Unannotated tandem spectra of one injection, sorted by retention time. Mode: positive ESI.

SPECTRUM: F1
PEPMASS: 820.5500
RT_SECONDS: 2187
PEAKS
184.0730 <100%> | 185.0768 <3%> | 637.4799 <19%> | 679.4887 <5%> | 761.4717 <11%>
END

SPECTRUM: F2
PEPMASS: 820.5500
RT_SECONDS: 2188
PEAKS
183.9960 <23%> | 637.6528 <9%> | 679.5938 <20%> | 680.5585 <3%> | 697.1525 <4%>
697.7657 <5%> | 719.6172 <3%> | 720.6234 <10%> | 761.5439 <100%> | 762.6663 <10%>
777.5406 <13%> | 784.7267 <6%> | 802.6401 <64%>
END

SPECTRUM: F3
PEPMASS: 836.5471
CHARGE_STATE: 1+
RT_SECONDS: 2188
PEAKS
95.0850 <3%> | 124.9994 <5%> | 146.9819 <7%> | 184.0730 <100%> | 185.0770 <7%>
311.2372 <5%> | 322.2174 <5%> | 340.2281 <8%> | 341.3045 <15%> | 367.2585 <4%>
438.2045 <6%> | 512.2455 <5%> | 635.4722 <4%> | 651.4708 <3%> | 653.4729 <42%>
677.4752 <3%> | 695.4847 <13%> | 713.5103 <3%> | 748.3857 <3%> | 760.4999 <5%>
777.4729 <3%> | 778.5024 <9%>
END

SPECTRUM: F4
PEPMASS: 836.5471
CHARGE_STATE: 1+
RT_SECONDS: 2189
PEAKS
184.0604 <4%> | 341.3420 <5%> | 367.2250 <5%> | 650.7396 <4%> | 651.6228 <72%>
653.5609 <6%> | 676.5436 <3%> | 695.7104 <11%> | 713.6530 <3%> | 736.6397 <5%>
738.7231 <5%> | 748.6476 <3%> | 749.6448 <6%> | 776.8419 <6%> | 777.5875 <51%>
778.5854 <100%> | 782.7167 <4%> | 792.7401 <4%> | 793.5724 <23%> | 800.7715 <7%>
804.7282 <11%> | 818.5746 <31%>
END

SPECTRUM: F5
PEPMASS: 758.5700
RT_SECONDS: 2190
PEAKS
184.0247 <100%> | 185.0122 <25%> | 185.9994 <9%> | 395.2619 <4%> | 502.5548 <4%>
518.3950 <3%> | 520.4385 <4%> | 599.7011 <4%> | 617.6652 <50%> | 635.4139 <6%>
699.6594 <3%> | 740.6411 <32%> | 750.0762 <3%>
END

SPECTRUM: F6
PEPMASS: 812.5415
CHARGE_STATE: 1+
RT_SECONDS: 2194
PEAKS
184.0186 <4%> | 388.2544 <4%> | 500.4543 <3%> | 501.4142 <4%> | 585.5720 <5%>
611.6418 <6%> | 627.6697 <53%> | 629.6545 <12%> | 643.6469 <7%> | 665.6252 <3%>
671.7451 <8%> | 724.6339 <69%> | 735.6080 <24%> | 753.6091 <100%> | 754.4953 <4%>
794.0981 <4%> | 794.7424 <35%> | 795.7167 <15%>
END

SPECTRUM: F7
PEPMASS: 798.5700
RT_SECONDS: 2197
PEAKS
183.9888 <20%> | 389.2755 <4%> | 392.3690 <10%> | 407.3023 <12%> | 558.4332 <4%>
614.6621 <3%> | 615.5753 <4%> | 639.6708 <4%> | 657.5816 <18%> | 698.6375 <5%>
737.7577 <6%> | 738.6149 <30%> | 739.5994 <34%> | 762.6400 <6%> | 780.6157 <100%>
781.3741 <3%>
END

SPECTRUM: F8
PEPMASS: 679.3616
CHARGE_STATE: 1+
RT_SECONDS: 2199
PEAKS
184.0485 <23%> | 283.1959 <11%> | 343.2014 <13%> | 394.3023 <18%> | 412.2666 <14%>
524.4365 <15%> | 527.2959 <14%> | 543.2328 <12%> | 553.5927 <22%> | 579.2218 <37%>
581.5633 <17%> | 603.6109 <13%> | 619.5806 <11%> | 620.5160 <23%> | 621.5760 <31%>
635.2065 <14%> | 636.4190 <38%> | 639.2790 <12%> | 648.3096 <16%> | 660.4861 <53%>
661.5504 <100%> | 662.6353 <67%>
END

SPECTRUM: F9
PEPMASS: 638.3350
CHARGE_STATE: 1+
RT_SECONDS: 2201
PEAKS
97.1112 <5%> | 98.1314 <5%> | 99.9411 <4%> | 116.9405 <5%> | 182.8370 <5%>
184.0730 <23%> | 202.9788 <5%> | 214.0759 <5%> | 222.8761 <5%> | 231.2904 <6%>
337.0237 <6%> | 364.8392 <5%> | 393.0871 <9%> | 394.0924 <6%> | 422.9221 <5%>
492.4602 <5%> | 526.1808 <29%> | 570.4955 <6%> | 578.6041 <5%> | 581.2467 <5%>
582.2451 <100%> | 626.6783 <5%>
END

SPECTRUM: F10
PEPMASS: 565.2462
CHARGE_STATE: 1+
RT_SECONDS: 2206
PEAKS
215.1574 <3%> | 271.2272 <11%> | 279.1388 <6%> | 335.3036 <17%> | 453.1671 <8%>
509.2833 <100%>
END

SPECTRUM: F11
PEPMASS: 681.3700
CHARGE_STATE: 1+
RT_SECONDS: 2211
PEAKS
183.9712 <11%> | 341.2774 <9%> | 357.1784 <12%> | 412.2070 <12%> | 413.2603 <11%>
441.3876 <12%> | 539.5625 <14%> | 540.6535 <12%> | 549.6385 <12%> | 553.4407 <13%>
556.0250 <13%> | 557.5424 <11%> | 583.5807 <21%> | 621.5846 <57%> | 622.5095 <29%>
624.7269 <12%> | 643.9499 <14%> | 645.6899 <12%> | 650.9806 <16%> | 662.6488 <22%>
663.6222 <100%> | 673.4859 <16%>
END

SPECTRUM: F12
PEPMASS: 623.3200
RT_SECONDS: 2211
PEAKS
147.1162 <1%> | 184.0732 <2%> | 244.9974 <1%> | 271.2060 <1%> | 272.2095 <1%>
280.1161 <1%> | 295.1101 <1%> | 296.1113 <1%> | 352.1730 <1%> | 377.0891 <1%>
378.0941 <1%> | 433.1540 <11%> | 434.1569 <19%> | 435.1584 <5%> | 510.1906 <1%>
511.1918 <2%> | 566.2513 <1%> | 623.3162 <100%>
END

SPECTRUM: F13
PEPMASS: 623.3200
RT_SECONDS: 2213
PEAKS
215.1595 <3%> | 216.1884 <3%> | 242.2939 <5%> | 243.1429 <4%> | 271.1679 <5%>
272.2352 <8%> | 273.2500 <5%> | 279.1112 <3%> | 280.1466 <5%> | 281.0873 <3%>
335.1864 <8%> | 336.1924 <9%> | 337.2335 <11%> | 433.2357 <8%> | 434.2101 <16%>
435.2482 <4%> | 455.1840 <5%> | 510.3010 <18%> | 511.2917 <35%> | 565.5422 <5%>
566.4179 <29%> | 567.3483 <100%>
END

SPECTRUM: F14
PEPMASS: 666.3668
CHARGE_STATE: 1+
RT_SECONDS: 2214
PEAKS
147.1169 <5%> | 184.0726 <4%> | 215.1429 <8%> | 223.0516 <26%> | 244.9978 <5%>
271.2054 <12%> | 279.1142 <24%> | 297.1240 <4%> | 321.0294 <4%> | 335.1768 <7%>
377.0904 <7%> | 397.0595 <5%> | 433.1534 <37%> | 453.1220 <30%> | 509.1847 <49%>
565.2468 <5%> | 621.3092 <100%>
END

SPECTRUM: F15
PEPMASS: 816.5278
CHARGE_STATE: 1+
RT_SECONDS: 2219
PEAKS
184.0225 <11%> | 307.2632 <3%> | 310.3507 <4%> | 341.3972 <7%> | 392.4072 <6%>
407.3267 <5%> | 425.4026 <3%> | 479.4755 <3%> | 548.3265 <7%> | 602.4582 <6%>
620.5188 <11%> | 639.6769 <10%> | 657.6348 <14%> | 675.6877 <24%> | 716.6840 <4%>
737.7388 <5%> | 755.6065 <9%> | 764.6516 <3%> | 780.6782 <17%> | 782.7001 <14%>
784.6735 <4%> | 798.6965 <100%>
END

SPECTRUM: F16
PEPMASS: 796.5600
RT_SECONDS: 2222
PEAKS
146.9817 <4%> | 184.0731 <100%> | 341.3046 <5%> | 612.4659 <5%> | 613.4788 <75%>
655.4927 <5%> | 736.4597 <4%> | 737.4711 <49%> | 778.5009 <6%>
END

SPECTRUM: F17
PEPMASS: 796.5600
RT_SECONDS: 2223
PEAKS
184.0184 <9%> | 613.6652 <7%> | 655.6398 <15%> | 698.7025 <5%> | 736.7437 <8%>
737.6553 <100%> | 778.6855 <30%>
END

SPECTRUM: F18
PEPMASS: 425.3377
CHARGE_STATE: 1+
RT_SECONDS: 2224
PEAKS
123.1263 <9%> | 139.1346 <7%> | 141.1438 <11%> | 182.9863 <7%> | 193.2104 <8%>
195.0854 <7%> | 201.0833 <7%> | 203.2111 <16%> | 251.2277 <6%> | 257.2642 <14%>
295.3214 <11%> | 311.7056 <9%> | 320.3588 <7%> | 323.2401 <7%> | 337.3495 <9%>
365.3617 <10%> | 379.8537 <11%> | 383.3311 <7%> | 391.3990 <6%> | 393.6797 <7%>
407.4874 <100%> | 408.4830 <48%>
END

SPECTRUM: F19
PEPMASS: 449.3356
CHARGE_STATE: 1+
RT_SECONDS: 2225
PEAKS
181.0924 <7%> | 221.1493 <5%> | 222.2509 <5%> | 295.3357 <5%> | 309.3755 <6%>
319.0958 <6%> | 322.3099 <7%> | 343.3546 <6%> | 365.3192 <5%> | 375.3033 <5%>
389.3251 <16%> | 393.4091 <7%> | 398.8608 <4%> | 403.4964 <13%> | 405.2721 <5%>
418.2885 <6%> | 419.8091 <6%> | 421.4748 <11%> | 431.4777 <100%> | 432.4281 <8%>
433.3222 <7%> | 440.4601 <6%>
END

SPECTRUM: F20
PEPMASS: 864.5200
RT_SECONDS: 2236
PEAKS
95.0851 <4%> | 99.0437 <6%> | 109.1010 <4%> | 123.1166 <4%> | 151.1115 <4%>
173.0804 <8%> | 184.0730 <10%> | 264.1356 <5%> | 267.2683 <3%> | 310.3107 <4%>
341.3044 <32%> | 395.3151 <7%> | 439.3412 <100%> | 485.3471 <17%> | 681.5049 <6%>
805.4987 <5%>
END

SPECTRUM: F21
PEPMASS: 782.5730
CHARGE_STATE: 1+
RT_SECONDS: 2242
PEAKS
183.9819 <100%> | 623.5931 <3%> | 641.6081 <42%> | 721.5595 <3%> | 764.6226 <23%>
782.5629 <3%>
END

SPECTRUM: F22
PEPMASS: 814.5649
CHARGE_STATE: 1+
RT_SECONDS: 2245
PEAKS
184.0157 <13%> | 390.4306 <3%> | 461.3693 <10%> | 496.4449 <3%> | 594.5025 <11%>
629.7261 <25%> | 634.6015 <8%> | 655.6463 <16%> | 673.6533 <45%> | 714.6415 <4%>
753.6884 <3%> | 754.6970 <4%> | 755.6345 <13%> | 770.6343 <12%> | 778.7674 <16%>
780.7993 <11%> | 796.6959 <100%> | 797.7081 <3%>
END

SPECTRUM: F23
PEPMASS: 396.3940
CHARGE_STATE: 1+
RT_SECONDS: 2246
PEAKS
225.1292 <16%> | 239.2081 <14%> | 255.1533 <7%> | 266.1745 <11%> | 268.2744 <9%>
278.1936 <7%> | 280.2611 <8%> | 284.1734 <9%> | 298.1541 <25%> | 301.2732 <8%>
325.2428 <8%> | 326.2558 <7%> | 333.2785 <7%> | 336.2633 <26%> | 337.2855 <19%>
338.3024 <11%> | 339.2516 <14%> | 361.2619 <14%> | 366.3784 <7%> | 378.3361 <100%>
379.3512 <49%> | 380.2048 <8%>
END

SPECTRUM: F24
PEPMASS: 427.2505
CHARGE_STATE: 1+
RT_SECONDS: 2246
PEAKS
179.0010 <6%> | 180.9803 <3%> | 194.9959 <12%> | 196.9754 <2%> | 197.0115 <6%>
210.9908 <10%> | 213.0065 <4%> | 214.9860 <2%> | 229.0014 <8%> | 247.0635 <9%>
261.0792 <3%> | 263.0586 <12%> | 265.0742 <13%> | 277.0741 <3%> | 279.0536 <6%>
279.0898 <9%> | 281.0689 <7%> | 295.0847 <4%> | 297.0639 <3%> | 329.1418 <2%>
347.1523 <5%> | 427.2513 <100%>
END

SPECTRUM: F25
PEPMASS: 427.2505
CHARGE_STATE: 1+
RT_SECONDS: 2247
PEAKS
178.9323 <53%> | 180.9179 <6%> | 193.0220 <6%> | 194.9398 <49%> | 196.9267 <7%>
211.0058 <17%> | 212.9432 <5%> | 247.0194 <90%> | 261.0476 <85%> | 263.0432 <53%>
265.0602 <15%> | 269.2311 <24%> | 277.0385 <26%> | 279.0119 <50%> | 295.1228 <11%>
329.1162 <100%> | 343.1933 <5%> | 345.1407 <27%> | 347.1188 <45%> | 361.2303 <5%>
363.2354 <5%> | 409.4078 <10%>
END

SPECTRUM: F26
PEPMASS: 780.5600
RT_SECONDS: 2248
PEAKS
183.9973 <100%> | 389.3885 <5%> | 512.4283 <5%> | 639.5895 <40%> | 721.6097 <4%>
761.6050 <6%> | 762.6617 <34%>
END

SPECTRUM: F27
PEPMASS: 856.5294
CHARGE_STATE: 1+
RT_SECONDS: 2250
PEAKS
184.0855 <15%> | 341.3023 <61%> | 585.5421 <100%> | 597.6212 <18%> | 611.5897 <18%>
621.5287 <14%> | 639.6386 <34%> | 671.6827 <36%> | 697.6921 <15%> | 708.5291 <81%>
715.5726 <72%> | 720.5244 <23%> | 738.6567 <24%> | 752.5014 <18%> | 763.6960 <12%>
796.6262 <52%> | 797.6415 <19%> | 806.5166 <12%> | 813.6212 <14%> | 820.6298 <23%>
824.6689 <13%> | 838.6396 <84%>
END

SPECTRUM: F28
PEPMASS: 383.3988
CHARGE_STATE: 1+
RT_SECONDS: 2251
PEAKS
132.9442 <5%> | 177.0320 <5%> | 181.0272 <6%> | 183.0824 <10%> | 219.2761 <5%>
225.2656 <5%> | 239.1899 <5%> | 247.0891 <7%> | 253.1393 <14%> | 271.3057 <17%>
295.2696 <5%> | 309.2925 <6%> | 317.3571 <5%> | 323.2073 <19%> | 324.1232 <14%>
325.2772 <7%> | 327.3061 <5%> | 338.4184 <10%> | 339.3481 <8%> | 347.2770 <17%>
365.2416 <100%> | 366.3394 <34%>
END

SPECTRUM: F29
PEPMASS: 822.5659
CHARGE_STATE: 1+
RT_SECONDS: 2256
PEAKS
146.9818 <10%> | 184.0732 <79%> | 639.4941 <100%> | 681.5048 <12%> | 763.4870 <19%>
END

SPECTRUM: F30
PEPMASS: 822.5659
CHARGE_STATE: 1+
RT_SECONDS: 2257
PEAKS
184.0085 <5%> | 639.6091 <11%> | 681.6476 <12%> | 763.5578 <100%> | 779.5183 <8%>
804.6506 <24%>
END

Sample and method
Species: Papio anubis
MS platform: LTQ Orbitrap Velos (Thermo Scientific)
Run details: material: fetal cardiac tissue
Study: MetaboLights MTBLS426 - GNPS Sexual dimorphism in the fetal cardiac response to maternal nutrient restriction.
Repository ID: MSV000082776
